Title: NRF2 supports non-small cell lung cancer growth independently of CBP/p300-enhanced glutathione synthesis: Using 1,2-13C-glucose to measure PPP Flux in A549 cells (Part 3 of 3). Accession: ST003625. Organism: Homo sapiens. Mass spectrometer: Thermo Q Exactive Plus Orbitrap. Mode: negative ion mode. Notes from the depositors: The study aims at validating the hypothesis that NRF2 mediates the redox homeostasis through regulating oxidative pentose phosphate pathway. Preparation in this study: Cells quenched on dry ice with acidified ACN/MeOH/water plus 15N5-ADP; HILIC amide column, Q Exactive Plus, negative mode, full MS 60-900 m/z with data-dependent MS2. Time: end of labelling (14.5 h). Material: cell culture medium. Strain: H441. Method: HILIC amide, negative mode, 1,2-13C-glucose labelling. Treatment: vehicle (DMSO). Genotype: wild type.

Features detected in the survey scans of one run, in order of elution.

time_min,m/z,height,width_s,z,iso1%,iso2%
1.10,313.931,2.3e5,5,-,-,-
1.10,267.160,1.3e5,3,-,-,-
1.10,328.071,1.1e5,17,-,-,-
1.10,116.970,8.2e4,5,-,-,-
1.10,249.970,8.2e5,140,-,-,-
1.10,182.045,1.4e5,3,-,-,-
1.11,167.836,1.2e5,8,-,-,-
1.11,110.975,1.9e5,4,-,-,-
1.11,201.905,1.3e5,6,-,-,-
1.11,365.980,8.6e4,3,-,-,-
1.12,245.150,1.4e5,2,-,-,-
1.12,174.933,9.6e4,15,-,-,-
1.12,222.952,8.9e4,4,-,-,-
1.12,560.876,2.3e5,4,-,-,-
1.12,132.867,1.8e5,7,-,-,-
1.12,143.990,1.4e5,4,-,-,-
1.12,221.081,9.4e4,4,-,-,-
1.12,197.852,8.3e4,3,-,-,-
1.12,383.881,6.7e5,15,-,-,-
1.12,223.872,1.9e5,3,-,-,-
1.12,243.899,1.7e5,3,-,-,-
1.12,604.851,1.6e5,4,-,-,-
1.12,471.943,1.3e5,3,-,-,-
1.12,248.894,1.2e5,2,-,-,-
1.12,287.197,1.2e5,2,-,-,-
1.12,163.911,1.1e5,3,-,-,-
1.12,62.984,9.1e4,5,-,-,-
1.13,136.891,8.8e5,6,-,-,-
1.13,249.100,5.7e5,5,-,-,-
1.13,259.166,5.4e5,2,1,13,-
1.13,115.919,4.9e5,3,-,-,-
1.13,162.913,4.5e5,3,1,12,-
1.13,135.894,3.5e5,5,-,-,-
1.13,221.874,3.3e5,3,-,-,-
1.13,129.990,3.0e5,5,-,-,-
1.13,392.846,2.4e5,18,-,-,-
1.13,159.918,2.0e5,3,-,-,-
1.13,194.855,1.7e5,4,-,-,-
1.13,240.902,1.6e5,2,-,-,-
1.13,231.943,1.5e5,3,-,-,-
1.13,162.939,1.3e5,4,-,-,-
1.13,219.977,1.3e5,3,-,-,-
1.13,378.250,1.0e5,2,-,-,-
1.13,248.948,9.6e4,19,-,-,-
1.13,213.882,9.1e4,2,-,-,-
1.13,129.055,1.2e6,1,-,-,-
1.13,315.254,5.8e5,3,-,-,-
1.13,132.899,1.8e5,5,-,-,-
1.13,348.898,1.7e5,3,-,-,-
1.13,169.086,1.5e5,2,-,-,-
1.13,606.851,1.5e5,5,-,-,-
1.13,200.129,1.4e5,2,-,-,-
1.13,199.144,1.4e5,3,-,-,-
1.13,177.908,1.1e5,3,-,-,-
1.13,195.855,9.5e4,2,-,-,-
1.13,302.985,9.3e4,5,-,-,-
1.13,319.003,8.9e4,2,-,-,-
1.13,562.874,8.3e4,8,-,-,-
1.14,353.049,7.6e5,3,1,19,-
1.14,381.881,6.7e5,18,-,-,-
1.14,401.088,3.2e5,3,1,29,-
1.14,63.991,1.9e5,5,-,-,-
1.14,197.154,1.2e5,2,-,-,-
1.14,308.011,1.0e5,3,-,-,-
1.14,248.944,1.0e5,5,-,-,-
1.14,458.010,2.9e5,3,1,48,-
1.14,196.852,1.7e5,4,-,-,-
1.14,243.018,1.6e5,3,-,-,-
1.14,464.083,9.1e4,2,-,-,-
1.14,249.006,8.4e4,2,-,-,-
1.15,242.007,2.7e5,2,-,-,-
1.15,302.055,1.4e5,20,-,-,-
1.15,316.258,1.3e5,3,-,-,-
1.15,306.014,8.4e5,3,-,-,-
1.15,143.107,7.6e5,5,-,-,-
1.15,253.144,1.9e5,3,-,-,-
1.15,213.149,1.7e5,7,-,-,-
1.15,239.032,1.2e5,3,-,-,-
1.15,382.012,9.0e4,3,-,-,-
1.16,209.118,1.0e6,3,1,12,-
1.16,226.006,2.3e5,3,-,-,-
1.16,123.901,1.7e5,28,-,-,-
1.16,199.133,2.3e5,6,-,-,-
1.16,167.019,2.0e5,2,-,-,-
1.16,307.013,1.5e5,3,-,-,-
1.16,61.989,1.3e5,3,-,-,-
1.16,146.907,1.3e5,2,-,-,-
1.16,303.039,1.2e5,3,-,-,-
1.16,148.969,1.2e5,6,-,-,-
1.16,119.016,1.1e6,1,-,-,-
1.16,248.846,5.3e5,4,-,-,-
1.16,278.995,1.3e5,2,-,-,-
1.17,235.953,1.0e6,54,-,-,-
1.17,387.254,1.2e5,3,-,-,-
1.17,298.060,8.7e4,5,-,-,-
1.17,117.927,1.2e6,4,-,-,-
1.17,151.042,1.8e5,2,-,-,-
1.18,159.065,1.8e5,10,-,-,-
1.18,99.924,1.6e5,4,-,-,-
1.18,116.923,8.3e4,4,-,-,-
1.19,106.040,1.1e6,1,-,-,-
1.19,62.003,1.3e5,4,-,-,-
1.19,249.100,5.2e5,3,-,-,-
1.19,90.018,9.7e4,4,-,-,-
1.20,119.975,1.3e5,10,-,-,-
1.20,213.012,1.0e5,4,-,-,-
1.21,119.016,1.1e6,2,-,-,-
1.21,133.991,4.3e5,3,-,-,-
1.21,115.002,5.8e5,6,-,-,-
1.21,116.886,1.4e5,2,-,-,-
1.22,112.954,3.0e5,4,-,-,-
1.22,127.947,1.6e5,3,-,-,-
1.22,248.998,1.0e5,5,-,-,-
1.22,239.201,8.5e4,27,-,-,-
1.22,129.091,1.2e6,3,1,9,-
1.22,248.846,5.1e5,3,-,-,-
1.22,95.951,2.6e5,5,-,-,-
1.22,354.086,1.6e5,3,-,-,-
1.22,251.059,1.4e5,3,-,-,-
1.22,201.113,8.7e4,2,-,-,-
1.23,127.000,9.0e5,6,-,-,-
1.23,267.090,8.5e5,67,1,11,7
1.23,116.933,2.0e5,3,-,-,-
1.23,94.994,2.0e5,2,-,-,-
1.23,265.075,9.2e5,67,1,11,-
1.23,118.926,4.7e5,10,-,-,-
1.23,305.082,1.8e5,6,-,-,-
1.23,270.208,1.7e5,2,-,-,-
1.23,116.923,1.1e5,3,-,-,-
1.23,237.952,1.1e5,4,-,-,-
1.23,215.165,9.8e4,2,-,-,-
1.23,136.025,9.2e4,6,-,-,-
1.23,393.045,8.9e4,2,-,-,-
1.23,249.002,8.8e4,4,-,-,-
1.23,312.172,8.6e4,3,-,-,-
1.23,83.024,7.6e5,6,-,-,-
1.23,94.029,1.0e5,3,-,-,-
1.24,358.151,8.2e4,2,-,-,-
1.24,433.017,6.9e5,1,1,25,-
1.24,249.099,5.2e5,5,-,-,-
1.24,217.119,3.1e5,1,-,-,-
1.24,171.113,3.0e5,1,-,-,-
1.24,217.011,2.2e5,7,-,-,-
1.24,295.155,2.1e5,2,-,-,-
1.24,60.019,2.1e5,1,-,-,-
1.24,101.034,1.9e5,2,-,-,-
1.24,255.121,1.7e5,1,-,-,-
1.24,116.968,1.3e5,5,-,-,-
1.24,471.126,1.3e5,1,-,-,-
1.24,200.999,1.1e5,3,-,-,-
1.24,168.102,1.1e5,1,-,-,-
1.24,128.045,8.1e4,3,-,-,-
1.25,329.233,1.1e6,2,1,16,-
1.25,231.135,9.4e5,1,1,11,-
1.25,289.102,9.4e5,2,1,18,-
1.25,115.039,6.5e5,3,-,-,-
1.25,215.014,5.9e5,23,-,-,-
1.25,136.990,4.5e5,3,-,-,-
1.25,396.087,4.1e5,1,-,-,-
1.25,507.056,2.4e5,2,1,25,-
1.25,211.097,2.1e5,2,-,-,-
1.25,88.011,1.7e5,2,-,-,-
1.25,443.958,1.6e5,2,-,-,-
1.25,392.229,1.4e5,2,-,-,-
1.25,418.069,1.3e5,2,-,-,-
1.25,429.079,1.2e5,1,-,-,-
1.25,498.290,1.0e5,1,-,-,-
1.25,371.328,9.8e4,2,-,-,-
1.25,398.124,9.5e4,7,-,-,-
1.25,229.050,9.2e4,1,-,-,-
1.25,389.027,8.9e4,1,-,-,-
1.25,365.210,8.8e4,1,-,-,-
1.25,185.117,2.7e5,5,-,-,-
1.25,169.877,2.7e5,12,-,-,-
1.25,383.991,2.5e5,1,-,-,-
1.25,356.972,1.2e5,2,-,-,-
1.25,255.114,1.2e5,2,-,-,-
1.25,112.039,1.1e5,3,-,-,-
1.25,187.133,1.0e5,2,-,-,-
1.25,285.126,1.0e5,1,-,-,-
1.25,223.097,1.0e5,1,-,-,-
1.25,305.010,9.6e4,5,-,-,-
1.25,305.097,9.6e4,1,-,-,-
1.25,261.109,8.9e4,1,-,-,-
1.25,302.985,8.1e4,1,-,-,-
1.26,249.025,2.2e5,18,-,-,-
1.26,370.108,1.1e5,3,-,-,-
1.26,159.102,9.3e4,5,-,-,-
1.26,330.032,7.4e5,6,1,13,7
1.26,307.112,6.9e5,4,1,18,-
1.26,303.013,3.2e5,6,-,-,-
1.26,187.060,1.7e5,2,-,-,-
1.26,188.971,1.2e5,12,-,-,-
1.26,278.153,8.3e4,1,-,-,-
1.26,101.060,6.5e5,8,-,-,-
1.26,99.924,2.0e5,6,-,-,-
1.26,153.030,1.1e5,9,-,-,-
1.26,342.101,8.9e4,2,-,-,-
1.27,129.018,7.0e5,1,1,6,-
1.27,305.172,8.1e4,2,-,-,-
1.27,135.970,9.3e5,3,-,-,-
1.27,85.028,1.9e5,4,-,-,-
1.27,174.954,1.0e5,7,-,-,-
1.28,116.933,1.6e5,2,-,-,-
1.28,425.123,1.4e5,8,-,-,-
1.28,292.946,1.3e5,26,-,-,-
1.28,172.957,1.2e6,52,-,-,-
1.28,196.994,3.2e5,29,-,-,-
1.28,134.035,3.1e5,3,-,-,-
1.28,286.912,2.8e5,6,-,-,-
1.28,154.946,2.1e5,10,-,-,-
1.28,232.979,1.9e5,11,-,-,-
1.28,62.003,1.3e5,5,-,-,-
1.28,327.087,1.3e5,10,-,-,-
1.28,116.923,8.8e4,2,-,-,-
1.29,314.930,1.8e5,37,-,-,-
1.29,237.952,1.0e5,5,-,-,-
1.29,173.957,1.5e5,7,-,-,-
1.30,135.970,9.4e5,2,-,-,-
1.30,213.055,1.6e5,9,-,-,-
1.30,295.085,8.3e4,10,-,-,-
1.31,248.846,4.9e5,5,-,-,-
1.31,61.971,1.3e5,7,-,-,-
1.31,119.016,1.2e6,6,-,-,-
1.31,313.931,3.9e5,7,-,-,-
1.31,278.000,2.4e5,7,-,-,-
1.31,119.946,2.3e5,12,-,-,-
1.31,145.050,1.9e5,5,-,-,-
1.31,250.982,1.3e5,6,-,-,-
1.31,137.985,9.4e4,10,-,-,-
1.31,130.991,5.5e5,5,-,-,-
1.32,119.016,9.7e5,2,-,-,-
1.32,209.934,1.4e5,8,-,-,-
1.32,221.030,8.8e4,3,-,-,-
1.33,127.000,8.4e5,1,-,-,-
1.33,249.100,5.2e5,3,-,-,-
1.33,232.924,3.6e5,48,-,-,-
1.33,62.003,1.2e5,3,-,-,-
1.33,116.968,1.2e5,3,-,-,-
1.33,116.933,2.0e5,2,-,-,-
1.33,157.050,1.5e5,8,-,-,-
1.33,114.018,8.5e4,16,-,-,-
1.34,135.970,1.0e6,5,-,-,-
1.34,237.952,9.1e4,7,-,-,-
1.34,78.918,9.4e5,1,-,-,-
1.35,99.924,2.2e5,14,-,-,-
1.35,121.028,1.2e6,4,1,9,-
1.35,248.846,5.2e5,3,-,-,-
1.36,140.985,4.6e5,45,-,-,-
1.36,116.930,1.9e5,3,-,-,-
1.37,252.884,4.5e5,4,-,-,-
1.37,268.740,2.1e5,4,-,-,-
1.37,348.960,8.9e4,5,-,-,-
1.37,254.882,4.4e5,5,-,-,-
1.37,163.896,4.0e5,4,-,-,-
1.37,346.962,1.3e5,5,-,-,-
1.37,332.859,1.1e5,4,-,-,-
1.37,213.783,9.9e4,5,-,-,-
1.37,248.998,9.8e4,3,-,-,-
1.38,165.894,3.7e5,4,-,-,-
1.38,180.841,3.2e5,3,-,-,-
1.38,266.741,1.7e5,5,-,-,-
1.38,330.861,1.0e5,5,-,-,-
1.38,257.733,9.2e4,3,-,-,-
1.38,169.086,8.2e4,7,-,-,-
1.38,124.039,8.1e4,13,-,-,-
1.38,249.098,5.3e5,3,-,-,-
1.38,178.843,2.9e5,4,-,-,-
1.38,211.826,2.7e5,6,-,-,-
1.38,118.926,4.6e5,5,-,-,-
1.38,116.923,9.7e4,3,-,-,-
1.39,213.825,2.8e5,6,-,-,-
1.39,215.824,2.3e5,5,-,-,-
1.39,127.000,9.4e5,2,-,-,-
1.40,434.797,1.9e5,7,-,-,-
1.40,95.980,1.0e5,2,-,-,-
1.40,436.795,3.9e5,7,-,-,-
1.40,438.794,1.8e5,7,-,-,-
1.42,127.000,8.8e5,3,1,5,-
1.42,117.928,1.5e6,2,-,-,-
1.43,248.846,5.3e5,5,-,-,-
1.43,100.003,2.4e5,20,-,-,-
1.43,310.902,1.1e5,19,-,-,-
1.43,137.009,1.1e5,4,-,-,-
1.44,119.016,1.2e6,10,-,-,-
1.44,227.092,1.5e5,5,-,-,-
1.44,248.948,1.2e5,15,-,-,-
1.44,116.923,9.5e4,4,-,-,-
1.45,116.968,1.2e5,3,-,-,-
1.45,401.078,1.1e5,7,-,-,-
1.45,112.998,9.0e4,4,-,-,-
1.45,249.100,5.7e5,3,-,-,-
1.45,62.003,1.1e5,3,-,-,-
1.46,118.932,1.7e5,21,-,-,-
1.47,72.992,3.7e5,17,-,-,-
1.47,256.961,1.7e5,26,-,-,-
1.47,127.000,9.3e5,4,-,-,-
1.47,179.037,8.5e5,11,-,-,-
1.48,248.846,5.5e5,4,-,-,-
1.48,116.886,1.3e5,3,-,-,-
1.48,229.020,8.9e4,8,-,-,-
1.48,248.960,8.0e5,144,-,-,-
1.48,118.926,5.1e5,22,-,-,-
1.48,157.086,2.7e5,33,-,-,-
1.48,116.933,2.0e5,4,-,-,-
1.48,61.019,1.6e5,3,-,-,-
1.49,168.998,3.2e5,6,-,-,-
1.49,122.024,8.3e4,8,-,-,-
1.49,228.160,1.6e5,10,-,-,-
1.49,223.019,1.3e5,14,-,-,-
1.50,248.956,3.4e5,95,-,-,-
1.51,135.970,1.0e6,4,-,-,-
1.51,383.881,6.3e5,37,-,-,-
1.51,249.100,5.6e5,4,-,-,-
1.51,213.982,2.0e5,56,-,-,-
1.51,192.883,1.4e5,21,-,-,-
1.51,116.969,1.3e5,5,-,-,-
1.51,137.009,1.2e5,6,-,-,-
1.53,101.060,4.1e5,11,1,7,-
1.53,301.051,8.8e4,7,-,-,-
1.53,119.016,1.2e6,1,-,-,-
1.53,155.070,3.0e5,14,-,-,-
1.53,116.933,1.8e5,7,-,-,-
1.53,61.971,1.2e5,2,-,-,-
1.53,111.080,1.1e5,11,-,-,-
1.53,105.045,9.5e4,5,-,-,-
1.53,290.894,8.5e4,23,-,-,-
1.53,229.050,8.1e4,4,-,-,-
1.54,248.846,5.2e5,4,-,-,-
1.54,168.998,2.1e5,3,-,-,-
1.54,379.252,8.8e4,16,-,-,-
1.55,190.883,1.4e5,37,-,-,-
1.55,127.000,1.0e6,2,1,4,-
1.55,145.086,1.1e5,10,-,-,-
1.57,249.100,5.4e5,5,-,-,-
1.57,248.843,3.4e5,1,-,-,-
1.57,99.924,2.3e5,4,-,-,-
1.57,207.050,1.3e5,5,-,-,-
1.57,116.968,1.2e5,5,-,-,-
1.57,434.251,1.1e5,8,-,-,-
1.57,109.039,3.6e5,17,-,-,-
1.57,348.042,9.3e4,13,-,-,-
1.57,95.979,8.6e4,3,-,-,-
1.58,119.016,1.1e6,4,-,-,-
1.58,197.092,1.2e5,4,-,-,-
1.58,267.047,8.7e4,6,-,-,-
1.58,130.991,6.1e5,15,-,-,-
1.58,371.255,2.1e5,9,1,26,-
1.58,183.006,1.4e5,6,-,-,-
1.58,137.023,1.2e5,3,-,-,-
1.59,135.970,1.1e6,4,-,-,-
1.59,176.038,1.1e5,12,-,-,-
1.59,75.007,1.7e5,34,-,-,-
1.60,60.019,2.3e5,1,-,-,-
1.60,147.029,1.3e5,6,-,-,-
1.60,127.050,1.1e5,5,-,-,-
1.60,117.018,1.0e5,2,-,-,-
1.60,119.016,1.2e6,3,-,-,-
1.60,158.988,8.7e4,17,-,-,-
1.61,249.001,9.7e4,2,-,-,-
1.61,111.019,1.8e5,5,-,-,-
1.61,209.045,3.0e5,5,-,-,-
1.61,60.019,2.0e5,2,-,-,-
1.61,60.001,1.5e5,4,-,-,-
1.61,173.117,1.2e5,7,-,-,-
1.61,129.018,1.2e5,9,-,-,-
1.61,143.020,8.5e4,5,-,-,-
1.62,240.036,9.8e4,7,-,-,-
1.62,143.990,8.5e4,2,-,-,-
1.63,89.014,1.7e5,1,-,-,-
1.63,116.933,1.8e5,2,-,-,-
1.63,99.924,1.7e5,1,-,-,-
1.64,248.846,5.3e5,5,-,-,-
1.64,116.933,1.9e5,1,-,-,-
1.64,60.019,1.8e5,2,-,-,-
1.64,604.851,8.4e4,28,-,-,-
1.65,135.970,1.1e6,4,-,-,-
1.65,248.962,6.8e5,53,-,-,-
1.65,130.991,5.9e5,5,-,-,-
1.65,87.007,8.2e5,2,-,-,-
1.66,99.924,1.7e5,1,-,-,-
1.66,116.968,1.1e5,3,-,-,-
1.67,119.016,1.1e6,3,-,-,-
1.67,116.933,1.7e5,3,-,-,-
1.67,60.031,1.5e5,3,-,-,-
1.67,131.070,1.1e5,25,-,-,-
1.67,249.100,5.1e5,5,-,-,-
1.67,606.851,8.4e4,10,-,-,-
1.67,184.084,8.2e4,9,-,-,-
1.68,225.052,8.8e4,2,-,-,-
1.68,175.107,8.6e4,5,-,-,-
1.68,185.081,8.5e4,10,-,-,-
1.69,217.020,1.9e5,15,-,-,-
1.69,116.923,1.0e5,5,-,-,-
1.69,89.014,8.2e5,4,-,-,-
1.69,248.846,5.5e5,3,-,-,-
1.69,172.021,2.1e5,6,-,-,-
1.69,253.217,8.1e4,5,-,-,-
1.69,263.984,1.5e5,6,-,-,-
1.70,101.023,5.9e5,2,-,-,-
